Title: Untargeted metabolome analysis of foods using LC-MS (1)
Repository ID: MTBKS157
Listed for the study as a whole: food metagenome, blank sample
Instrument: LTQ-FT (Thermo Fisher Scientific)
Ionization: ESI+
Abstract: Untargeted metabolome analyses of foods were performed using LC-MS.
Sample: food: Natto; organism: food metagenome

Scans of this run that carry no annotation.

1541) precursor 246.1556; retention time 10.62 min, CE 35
113.997: 7, 140.054: 3, 156.991: 12, 158.085: 9, 175.087: 29, 186.080: 12, 187.059: 17, 211.083: 13, 212.119: 3, 228.141: 23, 229.139: 100, 237.063: 6

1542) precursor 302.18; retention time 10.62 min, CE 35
112.037: 72, 175.003: 8, 207.167: 84, 212.994: 4, 229.283: 7, 231.294: 7, 244.964: 5, 247.829: 6, 266.062: 7, 267.148: 5, 272.165: 12, 279.753: 7, 280.739: 5, 284.163: 65, 285.075: 43, 286.105: 20, 292.957: 100, 294.089: 15

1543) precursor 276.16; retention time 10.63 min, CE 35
84.025: 3, 129.078: 23, 157.030: 5, 175.171: 7, 214.265: 4, 215.148: 3, 232.173: 19, 240.138: 9, 241.141: 9, 258.148: 100, 259.205: 55

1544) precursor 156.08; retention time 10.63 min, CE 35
109.902: 100

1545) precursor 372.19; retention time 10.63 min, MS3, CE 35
127.066: 12, 155.012: 5, 172.066: 71, 172.971: 5, 190.073: 11, 238.172: 9, 271.112: 4, 283.218: 10, 285.123: 4, 301.192: 40, 306.432: 4, 309.201: 5, 329.500: 3, 336.197: 15, 337.097: 30, 354.253: 100, 355.287: 43

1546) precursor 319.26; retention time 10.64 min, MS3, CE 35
172.025: 9, 173.009: 27, 190.112: 100, 301.228: 10

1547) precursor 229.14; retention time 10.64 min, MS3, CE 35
111.953: 3, 113.950: 8, 115.044: 3, 140.064: 6, 158.059: 16, 166.084: 3, 169.101: 4, 183.133: 9, 186.093: 100, 211.454: 5, 212.063: 28

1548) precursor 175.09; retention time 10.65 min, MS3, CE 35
59.868: 15, 112.031: 8, 113.911: 3, 115.914: 25, 129.973: 16, 156.999: 100, 158.023: 66

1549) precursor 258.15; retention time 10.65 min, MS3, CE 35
111.981: 4, 129.063: 25, 157.131: 3, 197.247: 6, 199.140: 9, 214.087: 27, 222.143: 48, 223.186: 4, 240.212: 100, 241.185: 32

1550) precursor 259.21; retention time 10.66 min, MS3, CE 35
83.939: 27, 112.207: 7, 130.108: 6, 135.030: 4, 139.958: 15, 144.209: 15, 157.961: 65, 184.841: 4, 197.168: 3, 198.189: 4, 210.227: 5, 213.134: 29, 214.342: 6, 215.134: 20, 216.190: 11, 223.144: 12, 241.143: 100, 242.170: 51

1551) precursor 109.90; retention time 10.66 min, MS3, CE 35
82.989: 25, 92.967: 100

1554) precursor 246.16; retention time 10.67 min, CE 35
113.981: 7, 140.040: 3, 156.989: 12, 158.109: 9, 175.154: 29, 186.039: 10, 187.135: 17, 211.074: 13, 212.096: 3, 228.246: 24, 229.125: 100, 237.290: 5

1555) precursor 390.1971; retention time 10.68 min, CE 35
127.001: 4, 155.071: 4, 172.038: 15, 173.038: 13, 190.051: 32, 204.171: 3, 244.159: 8, 256.277: 4, 285.115: 4, 301.155: 6, 319.206: 43, 328.259: 10, 329.279: 6, 337.226: 5, 354.226: 10, 355.299: 27, 372.217: 100, 373.343: 31

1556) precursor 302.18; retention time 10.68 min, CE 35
111.930: 54, 147.046: 6, 155.973: 100, 157.048: 6, 197.125: 7, 207.213: 91, 227.851: 4, 231.037: 12, 245.238: 9, 257.995: 16, 268.784: 6, 275.146: 9, 284.147: 32, 285.047: 8, 286.340: 15, 290.242: 12, 293.080: 41, 293.808: 47

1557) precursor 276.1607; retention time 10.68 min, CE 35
83.961: 3, 129.017: 21, 147.093: 5, 157.071: 6, 158.066: 7, 175.073: 9, 214.241: 6, 215.219: 4, 217.119: 5, 232.122: 28, 240.081: 8, 241.160: 10, 258.113: 100, 259.134: 69

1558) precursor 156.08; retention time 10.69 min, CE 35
94.977: 4, 109.929: 100

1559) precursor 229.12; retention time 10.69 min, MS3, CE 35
112.001: 6, 113.953: 5, 140.101: 8, 158.074: 21, 169.020: 5, 183.175: 10, 186.143: 100, 212.082: 42

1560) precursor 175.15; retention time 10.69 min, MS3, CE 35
59.983: 26, 111.809: 14, 115.941: 49, 130.075: 18, 139.885: 5, 156.941: 95, 158.039: 100

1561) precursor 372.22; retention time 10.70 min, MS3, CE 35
126.984: 13, 155.182: 4, 172.139: 83, 173.136: 5, 189.935: 11, 238.278: 7, 239.071: 4, 243.930: 5, 283.199: 10, 285.087: 6, 301.246: 24, 306.287: 3, 328.114: 4, 336.455: 22, 337.292: 34, 354.186: 100, 355.379: 48, 356.347: 9

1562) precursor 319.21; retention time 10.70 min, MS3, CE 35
172.738: 28, 190.131: 100, 301.337: 7

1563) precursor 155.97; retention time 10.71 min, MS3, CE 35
109.969: 100

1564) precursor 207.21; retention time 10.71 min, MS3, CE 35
110.070: 100, 111.889: 44, 128.077: 13

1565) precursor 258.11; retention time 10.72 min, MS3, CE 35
111.903: 8, 129.116: 19, 195.138: 8, 197.097: 9, 198.180: 6, 199.107: 16, 214.244: 58, 222.149: 52, 223.078: 3, 224.263: 5, 238.481: 4, 240.188: 100, 241.246: 44

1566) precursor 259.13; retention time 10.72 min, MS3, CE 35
84.025: 10, 84.892: 4, 115.084: 26, 115.996: 5, 143.993: 19, 147.972: 3, 154.348: 3, 157.999: 100, 172.224: 16, 197.287: 12, 198.202: 7, 213.201: 19, 215.146: 23, 216.215: 14, 223.171: 20, 241.184: 89, 242.173: 48

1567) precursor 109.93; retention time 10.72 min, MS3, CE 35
67.837: 4, 82.835: 54, 92.815: 100

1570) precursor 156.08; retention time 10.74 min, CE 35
109.934: 100

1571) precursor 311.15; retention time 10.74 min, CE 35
155.924: 4, 174.840: 59, 182.209: 3, 210.916: 4, 212.903: 100, 225.155: 3, 231.254: 3, 269.024: 3, 274.890: 5, 279.147: 4, 283.751: 6, 293.061: 20, 294.274: 14, 301.893: 54, 302.816: 35, 303.745: 10, 305.714: 17, 309.177: 3

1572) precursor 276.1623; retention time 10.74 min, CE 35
83.979: 3, 128.999: 18, 147.026: 4, 157.124: 9, 158.041: 5, 175.132: 13, 199.256: 4, 214.252: 11, 215.241: 7, 217.218: 6, 232.125: 33, 240.131: 9, 241.247: 12, 258.180: 100, 259.186: 71, 266.887: 4

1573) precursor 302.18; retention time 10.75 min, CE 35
112.023: 77, 207.135: 100, 249.851: 5, 284.073: 18, 285.057: 5, 292.994: 14, 293.785: 6

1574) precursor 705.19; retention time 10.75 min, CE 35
369.301: 3, 429.108: 6, 448.488: 4, 512.076: 6, 541.283: 4, 550.148: 4, 569.169: 14, 620.371: 4, 645.321: 11, 650.429: 7, 668.398: 6, 669.379: 12, 670.337: 9, 671.302: 7, 686.538: 64, 687.411: 100, 688.357: 20

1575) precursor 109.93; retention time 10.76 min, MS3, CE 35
82.914: 72, 92.898: 100

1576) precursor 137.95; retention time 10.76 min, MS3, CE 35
52.264: 25, 108.951: 100, 109.835: 94

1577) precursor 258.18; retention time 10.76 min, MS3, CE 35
83.911: 4, 111.850: 4, 129.104: 31, 139.387: 3, 147.145: 6, 155.060: 3, 156.899: 20, 197.177: 18, 199.081: 22, 214.162: 70, 222.138: 37, 223.467: 3, 240.159: 100, 241.122: 65

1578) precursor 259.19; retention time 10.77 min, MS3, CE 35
83.962: 9, 112.061: 7, 114.963: 12, 140.016: 5, 144.020: 31, 145.072: 4, 158.144: 50, 196.210: 4, 198.044: 7, 213.201: 15, 215.184: 36, 216.142: 17, 222.957: 5, 241.130: 100, 242.120: 20

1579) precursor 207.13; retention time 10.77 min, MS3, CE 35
83.388: 10, 109.976: 81, 112.025: 100, 125.800: 5, 128.067: 95, 189.017: 5

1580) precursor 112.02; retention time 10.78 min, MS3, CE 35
69.807: 64, 84.135: 100

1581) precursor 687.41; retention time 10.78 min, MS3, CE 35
306.358: 10, 350.810: 7, 366.206: 4, 374.633: 5, 480.565: 5, 520.561: 4, 523.158: 9, 537.226: 14, 555.625: 12, 573.367: 9, 642.460: 11, 651.378: 8, 652.431: 27, 659.472: 5, 669.744: 25, 670.515: 100, 671.181: 5

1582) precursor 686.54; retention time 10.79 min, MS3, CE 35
239.282: 8, 351.700: 3, 404.681: 3, 408.424: 3, 498.420: 5, 554.593: 4, 572.193: 18, 599.128: 8, 652.603: 29, 669.325: 100, 670.334: 26

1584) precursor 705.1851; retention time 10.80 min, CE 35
402.231: 4, 487.126: 4, 512.009: 8, 541.710: 4, 549.380: 6, 550.056: 4, 551.590: 4, 555.249: 6, 569.348: 14, 585.062: 4, 626.957: 4, 645.289: 33, 650.349: 12, 653.441: 8, 669.482: 9, 686.515: 62, 687.526: 100, 688.526: 50

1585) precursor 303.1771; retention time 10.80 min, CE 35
157.021: 12, 175.095: 5, 244.280: 5, 267.172: 19, 268.145: 8, 269.152: 10, 285.177: 34, 286.187: 100

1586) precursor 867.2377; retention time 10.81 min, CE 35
525.194: 4, 543.170: 15, 687.326: 37, 705.340: 100, 807.316: 22, 808.404: 4

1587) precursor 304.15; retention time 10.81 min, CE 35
157.092: 4, 175.084: 4, 267.231: 7, 268.190: 6, 269.153: 4, 286.171: 100, 287.226: 10

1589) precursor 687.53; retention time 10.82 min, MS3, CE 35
394.386: 8, 401.362: 8, 413.167: 15, 416.259: 9, 445.184: 7, 462.534: 8, 480.165: 19, 483.333: 17, 498.545: 80, 540.092: 15, 554.125: 7, 596.815: 6, 606.252: 18, 642.324: 12, 652.506: 12, 653.607: 7, 669.472: 21, 670.475: 100

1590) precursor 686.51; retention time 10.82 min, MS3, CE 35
296.252: 8, 297.271: 6, 355.412: 5, 369.227: 13, 449.384: 7, 480.317: 12, 497.513: 27, 554.424: 17, 557.615: 10, 573.793: 24, 634.424: 4, 640.245: 6, 651.238: 7, 652.175: 26, 669.342: 100, 670.397: 32

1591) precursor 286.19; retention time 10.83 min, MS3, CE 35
140.012: 4, 153.972: 3, 157.115: 8, 158.084: 23, 208.073: 27, 209.194: 6, 224.132: 3, 226.076: 28, 227.168: 39, 240.222: 4, 241.192: 13, 243.218: 7, 251.121: 21, 252.134: 22, 268.142: 47, 269.190: 100

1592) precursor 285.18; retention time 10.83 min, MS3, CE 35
157.049: 6, 208.130: 5, 225.324: 10, 226.071: 3, 226.993: 6, 251.196: 8, 267.148: 100, 268.193: 27, 269.142: 7

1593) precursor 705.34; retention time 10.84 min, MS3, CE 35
452.627: 20, 512.320: 16, 525.385: 15, 540.199: 50, 543.327: 100, 645.354: 60, 686.479: 27

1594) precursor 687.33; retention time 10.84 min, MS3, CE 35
525.082: 90, 525.811: 100

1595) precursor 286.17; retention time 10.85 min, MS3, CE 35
124.036: 4, 158.046: 4, 168.051: 10, 185.117: 100, 196.031: 19, 214.123: 4, 226.148: 5, 227.151: 6, 240.124: 17, 251.100: 5, 252.197: 5, 258.152: 12, 268.128: 50, 269.121: 19

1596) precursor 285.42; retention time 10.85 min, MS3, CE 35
157.182: 6, 158.072: 7, 167.995: 15, 185.024: 100, 196.043: 19, 208.079: 7, 214.165: 6, 225.051: 3, 226.061: 15, 227.093: 12, 240.159: 26, 241.265: 6, 251.120: 8, 258.192: 16, 267.128: 42, 268.104: 81, 269.152: 40

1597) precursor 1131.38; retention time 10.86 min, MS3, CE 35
849.342: 7, 969.352: 9, 1011.291: 3, 1071.379: 100

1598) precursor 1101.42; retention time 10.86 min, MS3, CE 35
525.451: 4, 687.464: 6, 777.451: 4, 849.264: 50, 850.285: 4, 939.387: 100, 1011.453: 17, 1029.324: 3

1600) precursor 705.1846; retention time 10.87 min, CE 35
363.200: 7, 456.072: 6, 520.438: 32, 521.310: 8, 542.287: 7, 543.369: 21, 552.363: 6, 620.690: 6, 624.566: 7, 629.008: 5, 645.349: 66, 669.182: 6, 670.445: 6, 674.439: 5, 681.727: 18, 686.721: 41, 687.412: 100, 688.431: 28

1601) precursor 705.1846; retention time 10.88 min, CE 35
393.229: 14, 417.225: 11, 512.972: 12, 521.286: 18, 524.543: 13, 525.370: 23, 543.303: 62, 549.016: 11, 551.074: 17, 621.808: 15, 645.195: 92, 646.291: 20, 660.029: 11, 662.072: 36, 671.760: 14, 687.307: 100, 688.394: 40, 689.356: 17

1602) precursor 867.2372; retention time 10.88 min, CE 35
525.239: 4, 543.330: 11, 687.295: 30, 705.414: 100, 807.355: 17, 849.184: 4

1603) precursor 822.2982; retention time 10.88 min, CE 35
504.177: 17, 543.354: 33, 556.469: 17, 557.324: 15, 605.361: 31, 623.693: 27, 629.905: 100, 641.030: 17, 649.845: 16, 661.178: 54, 676.496: 16, 692.320: 29, 738.066: 38, 759.683: 15, 775.910: 35, 803.581: 28, 804.402: 28, 805.327: 50

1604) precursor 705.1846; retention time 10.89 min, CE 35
369.375: 13, 418.940: 16, 461.175: 12, 514.258: 12, 543.381: 14, 544.162: 22, 545.225: 15, 551.364: 22, 623.116: 100, 629.231: 10, 646.354: 32, 647.304: 13, 660.908: 27, 661.536: 14, 662.866: 19, 663.548: 16, 688.675: 83, 689.384: 42

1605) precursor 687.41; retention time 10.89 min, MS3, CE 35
386.623: 44, 395.223: 24, 429.494: 28, 461.994: 29, 480.433: 21, 481.644: 77, 559.361: 46, 652.384: 98, 669.432: 46, 670.364: 100, 671.287: 46

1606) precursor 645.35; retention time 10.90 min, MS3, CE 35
585.053: 100

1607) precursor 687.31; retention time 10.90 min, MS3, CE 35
357.844: 62, 368.213: 66, 416.280: 97, 445.320: 100, 457.385: 19, 498.033: 19, 652.415: 24, 653.335: 63, 670.222: 12

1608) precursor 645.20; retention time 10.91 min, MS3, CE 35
321.479: 35, 567.965: 31, 584.999: 100

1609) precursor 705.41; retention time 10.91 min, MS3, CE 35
381.274: 45, 525.172: 100, 543.134: 35, 585.385: 13, 645.299: 17, 687.050: 10

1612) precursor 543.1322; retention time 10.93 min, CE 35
290.734: 100, 374.838: 71, 381.303: 23, 388.178: 31, 390.976: 18, 396.178: 22, 414.312: 29, 441.816: 24, 445.118: 25, 453.491: 18, 454.256: 25, 459.289: 42, 472.065: 23, 482.841: 51, 483.448: 25, 486.798: 24, 524.551: 98, 525.248: 60

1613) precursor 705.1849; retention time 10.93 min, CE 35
381.363: 23, 418.043: 18, 433.322: 11, 522.412: 40, 525.279: 21, 526.545: 19, 543.129: 95, 544.341: 13, 551.144: 17, 586.383: 10, 604.396: 9, 645.393: 82, 646.460: 14, 662.317: 13, 669.406: 9, 687.351: 100, 688.427: 51, 689.141: 9

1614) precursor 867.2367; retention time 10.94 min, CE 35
543.198: 18, 687.238: 20, 705.299: 100, 807.364: 17, 849.508: 3

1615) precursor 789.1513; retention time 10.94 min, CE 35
379.143: 11, 418.139: 12, 505.369: 15, 581.132: 14, 596.046: 11, 623.074: 13, 652.293: 10, 674.373: 29, 682.934: 36, 702.900: 16, 704.524: 16, 705.473: 40, 727.391: 13, 743.187: 83, 745.155: 34, 753.223: 17, 770.352: 13, 771.310: 100

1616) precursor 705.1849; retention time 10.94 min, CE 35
245.294: 21, 418.162: 43, 431.473: 18, 447.138: 23, 464.330: 17, 485.391: 24, 525.821: 28, 543.397: 46, 544.274: 83, 545.285: 20, 591.840: 26, 622.801: 65, 623.404: 80, 628.593: 23, 646.190: 100, 688.578: 55, 689.449: 31, 690.400: 19

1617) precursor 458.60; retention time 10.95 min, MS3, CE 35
206.721: 11, 222.854: 3, 290.842: 100, 374.432: 21, 375.049: 58, 398.965: 4, 423.788: 3

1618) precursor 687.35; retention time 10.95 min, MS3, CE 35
404.168: 18, 598.364: 100, 644.503: 68, 670.389: 88

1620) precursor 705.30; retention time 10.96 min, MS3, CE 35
525.583: 13, 543.126: 100, 543.764: 8, 585.358: 46, 645.435: 34, 646.400: 11, 687.234: 8

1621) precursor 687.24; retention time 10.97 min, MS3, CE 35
229.386: 100, 525.270: 83

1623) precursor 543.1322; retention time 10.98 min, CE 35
290.896: 4, 374.743: 5, 397.425: 4, 458.549: 100, 524.216: 9, 525.341: 9

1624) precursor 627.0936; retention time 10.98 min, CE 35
434.084: 6, 458.722: 14, 542.605: 100, 543.247: 52, 564.404: 6, 581.069: 42, 582.404: 72, 583.368: 17, 608.427: 17, 609.330: 5, 610.261: 4

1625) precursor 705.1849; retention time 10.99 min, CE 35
381.290: 27, 431.092: 9, 483.200: 10, 489.708: 5, 520.483: 9, 525.241: 47, 526.234: 5, 543.243: 100, 544.253: 29, 551.070: 7, 559.477: 8, 621.283: 6, 645.272: 57, 646.430: 17, 670.310: 6, 687.262: 15, 688.431: 12, 689.432: 7
